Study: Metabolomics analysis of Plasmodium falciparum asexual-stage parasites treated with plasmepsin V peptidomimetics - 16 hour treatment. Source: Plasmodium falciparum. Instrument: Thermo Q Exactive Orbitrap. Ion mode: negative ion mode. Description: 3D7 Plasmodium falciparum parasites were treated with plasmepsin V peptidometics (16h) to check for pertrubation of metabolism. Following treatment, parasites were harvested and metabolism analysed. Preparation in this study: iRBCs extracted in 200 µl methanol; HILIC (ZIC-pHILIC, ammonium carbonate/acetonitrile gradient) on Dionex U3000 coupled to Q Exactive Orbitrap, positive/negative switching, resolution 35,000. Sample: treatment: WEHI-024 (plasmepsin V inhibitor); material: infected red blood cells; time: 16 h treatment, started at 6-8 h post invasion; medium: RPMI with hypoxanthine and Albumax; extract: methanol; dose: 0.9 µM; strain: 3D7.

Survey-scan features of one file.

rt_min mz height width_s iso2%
2.27 838.060 1.2e5 10 -
2.27 122.981 4.8e4 6 -
2.28 250.037 6.9e4 24 -
2.28 772.747 6.3e4 12 -
2.28 689.452 6.3e4 10 -
2.30 684.108 7.1e4 11 -
2.30 1116.641 6.3e4 10 -
2.30 1037.156 4.8e4 25 -
2.32 822.754 9.9e4 15 -
2.32 705.799 9.2e4 10 -
2.32 739.433 6.0e4 14 -
2.32 560.818 5.6e4 10 -
2.32 752.770 5.3e4 7 -
2.33 789.786 5.8e4 11 -
2.35 303.909 1.0e5 19 -
2.35 1003.672 9.8e4 28 -
2.35 886.728 9.8e4 10 -
2.37 716.791 9.9e4 12 -
2.37 932.695 6.1e4 39 -
2.38 939.706 6.6e4 12 -
2.38 1037.659 5.2e4 11 -
2.40 1071.981 9.9e4 12 -
2.40 928.720 5.4e4 5 -
2.40 688.139 4.8e4 11 -
2.41 951.695 6.4e4 12 -
2.41 754.420 5.7e4 9 -
2.41 683.774 5.5e4 17 -
2.41 732.429 4.8e4 10 -
2.43 1089.638 7.2e4 44 -
2.45 228.908 9.4e4 13 -
2.45 379.889 5.5e4 24 -
2.45 144.956 5.3e4 10 -
2.45 630.834 5.1e4 7 -
2.45 723.460 5.1e4 9 -
2.46 188.911 1.4e5 6 -
2.46 100.974 1.0e5 5 -
2.46 792.246 8.3e4 9 -
2.46 122.953 8.1e4 6 -
2.46 100.978 8.0e4 6 -
2.46 188.963 7.7e4 4 -
2.46 122.984 7.6e4 6 -
2.46 730.787 7.1e4 4 -
2.46 100.998 7.0e4 5 -
2.48 1056.652 8.0e4 19 -
2.48 143.035 5.7e4 8 -
2.49 860.385 4.9e4 18 -
2.51 739.263 8.3e4 12 -
2.51 683.822 5.9e4 11 -
2.51 909.714 5.4e4 10 -
2.51 906.737 5.3e4 20 -
2.51 228.969 4.9e4 4 -
2.52 96.988 2.8e5 121 -
2.52 188.968 6.5e4 5 -
2.54 199.171 9.5e4 27 -
2.54 560.317 9.2e4 21 -
2.56 904.764 6.4e4 9 -
2.57 473.860 1.6e5 14 -
2.57 485.854 8.0e4 6 -
2.57 212.075 5.8e4 6 -
2.59 758.772 1.0e5 4 -
2.61 613.300 1.3e5 13 -
2.61 474.314 9.0e4 15 -
2.62 167.961 1.1e5 127 -
2.62 188.954 8.9e4 4 -
2.62 738.115 7.8e4 14 -
2.62 842.765 7.3e4 10 -
2.62 853.756 7.0e4 7 -
2.62 825.063 5.6e4 15 -
2.62 142.982 5.4e4 3 -
2.64 707.772 1.5e5 7 -
2.64 769.773 9.3e4 16 -
2.64 772.247 9.0e4 18 -
2.64 504.860 7.3e4 8 -
2.64 1049.988 7.0e4 16 -
2.64 228.894 6.0e4 10 -
2.64 700.483 5.9e4 8 -
2.64 390.379 5.5e4 7 -
2.64 236.105 4.9e4 38 -
2.65 495.842 1.2e5 17 -
2.65 694.809 1.1e5 26 -
2.65 702.793 7.2e4 5 -
2.65 683.773 6.2e4 8 -
2.65 91.022 5.7e4 18 -
2.69 381.203 9.9e4 10 -
2.69 420.878 7.2e4 8 -
2.69 931.194 6.6e4 11 -
2.69 661.452 5.8e4 4 -
2.70 666.281 1.5e5 13 -
2.72 822.754 8.5e4 14 -
2.72 168.962 5.9e4 12 -
2.72 325.904 5.4e4 13 -
2.72 122.981 5.1e4 6 -
2.73 188.906 1.1e5 12 -
2.73 864.736 1.0e5 13 -
2.73 228.888 9.4e4 11 -
2.73 100.973 8.0e4 9 -
2.73 122.950 7.8e4 9 -
2.73 154.088 7.0e4 10 -
2.73 984.174 5.6e4 9 -
2.73 206.913 4.9e4 13 -
